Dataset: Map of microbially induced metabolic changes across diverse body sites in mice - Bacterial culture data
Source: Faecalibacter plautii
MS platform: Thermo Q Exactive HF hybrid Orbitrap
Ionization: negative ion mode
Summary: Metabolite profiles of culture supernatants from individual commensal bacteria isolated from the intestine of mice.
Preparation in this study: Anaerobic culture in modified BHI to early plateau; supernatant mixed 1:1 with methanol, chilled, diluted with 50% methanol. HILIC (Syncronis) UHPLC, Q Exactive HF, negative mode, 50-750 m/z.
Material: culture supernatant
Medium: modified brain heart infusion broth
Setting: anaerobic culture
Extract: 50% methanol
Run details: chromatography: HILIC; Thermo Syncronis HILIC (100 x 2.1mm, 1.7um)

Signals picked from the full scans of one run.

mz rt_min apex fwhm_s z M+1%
187.072 4.91 2.9e4 9 - -
411.223 4.91 2.1e4 4 - -
285.144 4.91 1.6e4 11 - -
395.129 4.92 6.6e4 5 1 15
283.053 4.92 4.1e4 7 - -
160.007 4.92 4.0e4 5 - -
366.090 4.92 2.3e4 7 - -
328.150 4.92 2.1e4 8 - -
322.064 4.92 1.4e4 6 - -
61.997 4.92 1.4e4 3 - -
273.985 4.92 1.2e4 14 - -
300.044 4.92 1.1e4 5 - -
128.062 4.93 5.3e4 3 - -
201.801 4.93 4.1e4 12 - -
351.103 4.93 2.9e4 5 - -
197.056 4.93 2.7e4 5 - -
303.919 4.93 2.5e4 12 - -
311.882 4.93 2.0e4 14 - -
193.815 4.93 1.9e4 13 - -
397.207 4.93 1.7e4 12 - -
246.846 4.93 1.6e4 13 - -
305.917 4.93 1.6e4 12 - -
246.097 4.93 1.5e4 8 - -
313.879 4.93 1.3e4 14 - -
395.228 4.93 1.2e4 5 - -
600.247 4.94 1.0e5 15 1 31
125.046 4.94 2.3e4 5 - -
300.082 4.94 1.8e4 7 - -
244.849 4.94 1.7e4 11 - -
127.051 4.94 1.7e4 5 - -
239.027 4.94 1.1e4 8 - -
305.069 4.95 1.1e5 4 1 12
404.181 4.95 4.9e4 5 1 23
185.949 4.95 3.0e4 15 - -
220.813 4.95 2.4e4 14 - -
317.134 4.95 2.2e4 6 - -
144.959 4.95 2.2e4 35 - -
340.150 4.95 1.3e4 5 - -
271.129 4.96 8.7e4 6 1 14
406.142 4.96 5.7e4 4 1 23
374.129 4.96 2.6e4 11 - -
413.181 4.96 2.4e4 5 1 20
218.816 4.96 2.3e4 15 - -
341.893 4.96 2.2e4 23 - -
74.024 4.96 1.7e4 6 - -
390.115 4.96 1.1e4 3 - -
257.818 4.98 5.2e4 17 - -
118.924 4.98 3.6e4 23 - -
508.275 4.98 2.8e4 6 1 29
345.129 4.98 2.4e4 6 - -
159.869 4.98 2.0e4 14 - -
117.030 4.98 1.7e4 6 - -
172.946 4.99 1.2e4 31 - -
375.150 5.00 5.8e4 4 1 12
461.181 5.00 1.2e4 3 - -
348.132 5.01 6.1e4 5 1 14
255.821 5.01 5.7e4 16 - -
241.082 5.01 4.1e4 6 - -
89.008 5.01 3.5e4 21 - -
456.179 5.01 3.2e4 5 1 30
397.171 5.01 2.8e4 5 - -
440.067 5.01 1.6e4 4 - -
226.082 5.01 1.5e4 6 - -
427.197 5.01 1.3e4 4 - -
373.124 5.02 8.3e4 5 - -
319.095 5.02 5.0e4 4 1 11
745.354 5.02 3.6e4 10 1 60
249.807 5.02 3.2e4 15 - -
159.869 5.02 3.0e4 3 - -
89.040 5.02 2.4e4 9 - -
275.087 5.02 1.6e4 6 - -
310.113 5.02 1.4e4 9 - -
168.066 5.02 1.2e4 9 - -
223.071 5.03 6.8e4 4 - -
132.030 5.03 5.9e4 20 - -
180.066 5.03 5.2e4 4 - -
246.061 5.03 4.6e4 7 - -
227.076 5.05 3.7e4 9 - -
419.156 5.05 1.9e4 4 - -
278.827 5.05 1.1e4 15 - -
336.119 5.06 1.0e5 4 1 15
334.116 5.06 3.6e4 6 1 17
326.090 5.06 3.2e4 4 - -
217.047 5.06 2.8e4 9 - -
411.223 5.06 2.5e4 4 - -
361.135 5.06 2.4e4 6 - -
375.129 5.06 2.2e4 4 - -
242.102 5.06 1.9e4 15 - -
353.109 5.06 1.9e4 4 - -
380.145 5.06 1.8e4 4 - -
259.815 5.06 1.7e4 17 - -
383.156 5.06 1.4e4 5 - -
103.040 5.06 1.1e4 80 - -
328.087 5.06 1.1e4 4 - -
209.066 5.07 2.2e4 24 - -
230.012 5.07 2.1e4 7 - -
128.008 5.07 1.7e4 5 - -
266.087 5.07 1.5e4 11 - -
346.139 5.08 6.3e4 4 1 17
381.084 5.08 2.3e4 5 - -
201.040 5.08 1.6e4 5 - -
113.926 5.08 1.4e4 25 - -
171.831 5.08 1.3e4 12 - -
188.948 5.09 9.4e4 34 - -
187.024 5.09 8.1e4 8 1 6
167.836 5.09 3.1e4 14 - -
169.833 5.09 2.6e4 14 - -
362.874 5.09 1.9e4 126 1 26
582.312 5.09 1.9e4 4 - -
169.834 5.09 1.2e4 11 - -
228.098 5.11 1.1e5 5 1 8
249.807 5.11 4.6e4 12 - -
455.213 5.11 3.0e4 4 - -
230.066 5.11 2.7e4 8 - -
397.207 5.11 2.3e4 6 - -
375.139 5.11 1.6e4 4 - -
178.920 5.11 1.3e4 18 - -
126.067 5.12 1.3e4 4 - -
434.144 5.12 1.2e4 3 - -
115.020 5.13 2.6e4 17 - -
174.040 5.14 4.9e4 8 - -
324.155 5.14 1.9e4 6 - -
360.119 5.15 4.7e4 4 1 17
445.153 5.15 4.1e4 3 1 21
311.079 5.15 4.0e4 3 - -
551.213 5.15 3.8e4 3 1 29
338.098 5.15 3.6e4 4 - -
441.234 5.15 2.5e4 5 - -
339.896 5.15 2.4e4 21 - -
313.076 5.15 1.6e4 3 - -
375.027 5.15 1.6e4 4 - -
560.208 5.15 1.4e4 4 - -
435.943 5.15 1.4e4 3 - -
377.027 5.15 1.4e4 3 - -
404.145 5.15 1.3e4 3 - -
358.160 5.15 1.3e4 5 - -
421.032 5.15 1.2e4 3 - -
359.064 5.15 1.2e4 3 - -
382.100 5.15 1.1e4 3 - -
159.029 5.17 9.0e4 5 - -
218.066 5.17 7.1e4 6 1 13
220.028 5.17 4.8e4 12 - -
390.165 5.17 4.5e4 3 - -
370.080 5.17 3.8e4 5 - -
185.949 5.17 2.3e4 3 - -
290.102 5.17 1.9e4 9 - -
351.092 5.17 1.8e4 8 - -
245.042 5.17 1.6e4 21 - -
333.061 5.17 1.4e4 3 - -
276.100 5.17 1.2e4 3 - -
557.255 5.17 1.2e4 4 - -
594.185 5.17 1.1e4 4 - -
200.056 5.18 6.0e4 7 - -
176.056 5.18 4.5e4 7 - -
562.247 5.18 4.4e4 5 1 20
217.034 5.18 4.1e4 5 - -
186.040 5.18 3.3e4 7 - -
241.082 5.18 3.2e4 6 - -
530.236 5.18 2.1e4 5 - -
153.000 5.18 2.0e4 4 - -
112.040 5.18 1.7e4 7 - -
243.134 5.18 1.3e4 12 - -
409.208 5.18 1.2e4 11 - -
136.862 5.19 1.0e5 22 - -
226.799 5.19 5.9e4 13 - -
535.185 5.19 5.0e4 4 1 25
136.861 5.19 2.7e4 25 - -
495.257 5.19 1.5e4 6 - -
322.070 5.20 7.9e4 5 1 12
295.051 5.20 7.6e4 4 1 16
344.091 5.20 7.5e4 4 1 16
142.050 5.20 5.2e4 15 - -
228.798 5.20 5.0e4 16 - -
309.101 5.20 5.0e4 8 1 15
278.980 5.20 4.8e4 10 - -
358.999 5.20 4.4e4 4 - -
319.983 5.20 4.0e4 11 - -
290.033 5.20 3.7e4 5 - -
215.085 5.20 3.3e4 4 - -
404.181 5.20 3.2e4 3 - -
544.180 5.20 3.1e4 4 - -
260.074 5.20 3.0e4 3 - -
405.004 5.20 3.0e4 4 - -
284.124 5.20 3.0e4 7 - -
317.033 5.20 2.8e4 5 - -
343.036 5.20 2.2e4 5 - -
386.986 5.20 1.9e4 3 - -
371.088 5.20 1.8e4 4 - -
366.072 5.20 1.7e4 5 - -
138.860 5.20 1.6e4 11 - -
207.050 5.20 1.5e4 5 - -
255.071 5.20 1.3e4 11 - -
172.988 5.20 1.3e4 10 - -
362.995 5.20 1.3e4 4 - -
421.913 5.20 1.3e4 3 - -
410.099 5.20 1.2e4 5 - -
419.915 5.20 1.2e4 3 - -
353.997 5.20 1.2e4 4 - -
294.097 5.20 1.2e4 7 - -
125.024 5.21 3.6e4 9 - -
360.999 5.21 3.0e4 5 - -
260.072 5.21 2.6e4 5 - -
158.938 5.21 2.5e4 9 - -
483.244 5.21 2.2e4 9 - -
485.260 5.21 1.2e4 11 - -
95.013 5.22 4.0e4 7 - -
165.040 5.22 2.1e4 9 - -
388.117 5.22 1.5e4 6 - -
258.007 5.22 1.2e4 4 - -
181.060 5.23 6.2e4 8 - -
367.104 5.23 5.7e4 7 1 10
157.061 5.23 4.4e4 6 - -
306.967 5.23 3.5e4 8 - -
102.933 5.23 3.1e4 15 - -
293.048 5.23 3.0e4 9 - -
144.038 5.23 2.9e4 9 - -
455.213 5.23 2.7e4 4 - -
120.038 5.23 2.6e4 7 - -
179.011 5.23 2.5e4 6 - -
218.959 5.23 2.5e4 9 - -
68.014 5.23 1.8e4 44 - -
133.991 5.23 1.8e4 7 - -
189.040 5.23 1.7e4 5 - -
271.091 5.23 1.7e4 9 - -
117.019 5.23 1.7e4 59 - -
114.948 5.23 1.6e4 10 - -
337.124 5.23 1.6e4 5 - -
256.129 5.23 1.4e4 5 - -
182.056 5.23 1.3e4 5 - -
366.107 5.23 1.3e4 5 - -
136.991 5.23 1.3e4 6 - -
395.049 5.23 1.3e4 5 - -
280.980 5.23 1.2e4 13 - -
309.022 5.23 1.1e4 12 - -
89.009 5.24 2.9e4 5 - -
224.998 5.24 2.1e4 6 - -
104.929 5.24 1.6e4 30 - -
272.124 5.24 1.4e4 8 - -
241.001 5.24 1.1e4 4 - -
240.050 5.25 2.5e4 4 - -
185.027 5.25 2.3e4 8 - -
455.249 5.25 2.2e4 5 - -
192.944 5.25 1.4e4 38 - -
429.179 5.25 1.1e4 6 - -
214.071 5.25 1.1e4 7 - -
185.949 5.26 2.5e4 6 - -
262.038 5.26 1.7e4 5 - -
378.142 5.26 1.2e4 5 - -
422.140 5.27 1.7e4 4 - -
222.043 5.28 8.7e4 6 1 8
310.064 5.28 3.4e4 10 - -
89.008 5.28 3.0e4 14 - -
197.807 5.28 1.7e4 5 - -
334.116 5.28 1.5e4 5 - -
299.062 5.28 1.3e4 5 - -
190.949 5.30 4.6e4 36 - -
207.050 5.30 2.3e4 21 - -
369.119 5.30 2.2e4 9 - -
272.933 5.30 1.9e4 5 - -
278.069 5.30 1.7e4 5 - -
195.810 5.30 1.6e4 3 - -
148.938 5.30 1.3e4 36 - -
366.127 5.30 1.3e4 3 - -
227.049 5.30 1.1e4 4 - -
383.192 5.31 2.1e4 4 - -
220.082 5.31 2.0e4 5 - -
258.055 5.31 1.3e4 6 - -
240.995 5.31 1.3e4 5 - -
256.058 5.32 4.2e4 5 - -
283.077 5.32 2.3e4 5 - -
263.102 5.32 1.5e4 7 - -
254.066 5.33 3.6e4 8 - -
374.129 5.33 3.1e4 49 - -
390.165 5.33 3.0e4 4 1 28
272.106 5.33 1.7e4 10 - -
336.014 5.33 1.6e4 6 - -
183.029 5.33 1.1e4 8 - -
370.139 5.33 1.1e4 6 - -
346.139 5.34 8.9e4 4 1 19
441.234 5.34 8.8e4 6 1 23
310.113 5.34 8.0e4 8 1 12
163.060 5.34 7.2e4 19 1 8
244.066 5.34 5.5e4 7 - -
404.181 5.34 4.1e4 3 1 23
371.135 5.34 3.9e4 7 1 15
162.838 5.34 3.8e4 13 - -
226.035 5.34 2.9e4 6 - -
356.254 5.34 1.3e4 3 - -
284.991 5.34 1.2e4 8 - -
218.066 5.35 8.6e4 6 1 8
148.918 5.35 7.0e4 62 - -
282.996 5.35 3.8e4 8 - -
136.894 5.35 1.9e4 42 - -
295.063 5.35 1.3e4 6 - -
164.057 5.36 2.7e4 5 - -
279.088 5.36 2.1e4 8 - -
305.098 5.36 1.4e4 7 - -
424.156 5.36 1.1e4 8 - -
438.165 5.38 5.6e4 4 1 27
625.300 5.38 5.3e4 6 1 27
182.874 5.38 2.4e4 5 - -
185.949 5.38 2.3e4 7 - -
181.117 5.38 1.5e4 12 - -
469.228 5.39 3.9e4 4 1 19
102.933 5.39 2.4e4 3 - -
240.054 5.39 1.5e4 6 - -
194.923 5.40 6.5e4 62 - -
135.026 5.40 1.7e4 6 - -
296.099 5.41 9.3e4 4 1 10
196.072 5.41 5.8e4 5 - -
415.164 5.41 2.5e4 3 - -
157.013 5.41 2.3e4 6 - -
217.082 5.41 2.0e4 6 - -
356.145 5.41 1.8e4 18 - -
282.069 5.41 1.6e4 5 - -
260.088 5.41 1.5e4 5 - -
372.155 5.41 1.5e4 3 - -
250.059 5.41 1.5e4 5 - -
304.114 5.41 1.2e4 5 - -
110.036 5.41 1.1e4 90 - -
229.118 5.41 1.1e4 7 - -
291.097 5.42 3.1e4 5 - -
301.139 5.42 1.1e4 5 - -
595.271 5.43 2.8e4 4 1 32
463.179 5.43 2.4e4 5 1 20
414.161 5.43 2.4e4 4 - -
514.192 5.44 1.1e5 3 1 22
262.067 5.44 1.0e5 5 1 8
421.132 5.44 8.7e4 5 1 22
298.996 5.44 6.2e4 6 - -
382.100 5.44 5.8e4 4 1 20
200.069 5.44 5.7e4 5 - -
345.001 5.44 4.5e4 6 - -
171.040 5.44 4.4e4 11 - -
311.085 5.44 4.2e4 7 1 14
226.799 5.44 3.8e4 9 - -
228.798 5.44 3.5e4 5 - -
306.069 5.44 3.1e4 7 - -
269.038 5.44 2.8e4 12 - -
161.056 5.44 2.6e4 6 - -
350.090 5.44 2.2e4 3 - -
259.027 5.44 1.9e4 5 - -
494.176 5.44 1.9e4 5 - -
328.114 5.44 1.9e4 5 - -
536.174 5.44 1.9e4 3 - -
496.192 5.44 1.7e4 5 - -
498.219 5.44 1.6e4 4 - -
289.103 5.44 1.3e4 6 - -
350.095 5.44 1.3e4 5 - -
617.253 5.44 1.2e4 3 - -
334.116 5.44 1.2e4 3 - -
455.070 5.44 1.1e4 3 - -
235.048 5.46 1.1e5 5 1 8
201.821 5.46 8.5e4 2 - -
484.177 5.46 7.1e4 5 1 20
300.996 5.46 6.2e4 5 - -
257.030 5.46 5.9e4 6 - -
283.032 5.46 5.3e4 5 - -
345.092 5.46 4.6e4 8 1 15
221.053 5.46 3.5e4 6 - -
335.046 5.46 3.4e4 7 - -
401.130 5.46 3.3e4 5 - -
326.983 5.46 3.1e4 5 - -
302.992 5.46 2.3e4 5 - -
560.234 5.46 2.2e4 3 - -
195.810 5.46 2.2e4 5 - -
293.994 5.46 2.1e4 5 - -
361.909 5.46 2.0e4 4 - -
359.912 5.46 1.6e4 5 - -
289.041 5.46 1.2e4 6 - -
400.147 5.46 1.2e4 4 - -
203.818 5.47 4.4e4 3 - -
225.087 5.47 3.5e4 32 - -
197.807 5.47 2.8e4 6 - -
118.050 5.47 2.7e4 6 - -
629.265 5.47 1.8e4 3 1 33
199.804 5.47 1.6e4 5 - -
273.001 5.47 1.4e4 7 - -
330.111 5.48 7.5e4 3 1 12
180.812 5.48 5.7e4 6 - -
180.813 5.48 5.3e4 6 - -
199.020 5.48 2.5e4 4 - -
344.145 5.48 1.9e4 6 - -
300.979 5.48 1.2e4 2 - -
257.818 5.48 1.1e4 5 - -
274.056 5.49 9.8e4 6 1 11
220.766 5.49 7.2e4 4 - -
260.997 5.49 6.3e4 4 - -
262.995 5.49 5.4e4 6 - -
272.748 5.49 4.3e4 6 - -
258.981 5.49 3.1e4 5 - -
260.979 5.49 3.1e4 6 - -
226.760 5.49 2.9e4 4 - -
443.140 5.49 1.7e4 4 - -
148.904 5.49 1.2e4 7 - -
356.127 5.50 1.1e5 6 1 17
203.819 5.50 9.3e4 6 - -
305.080 5.50 8.1e4 4 1 10
328.150 5.50 5.3e4 5 1 15
265.043 5.50 4.9e4 6 - -
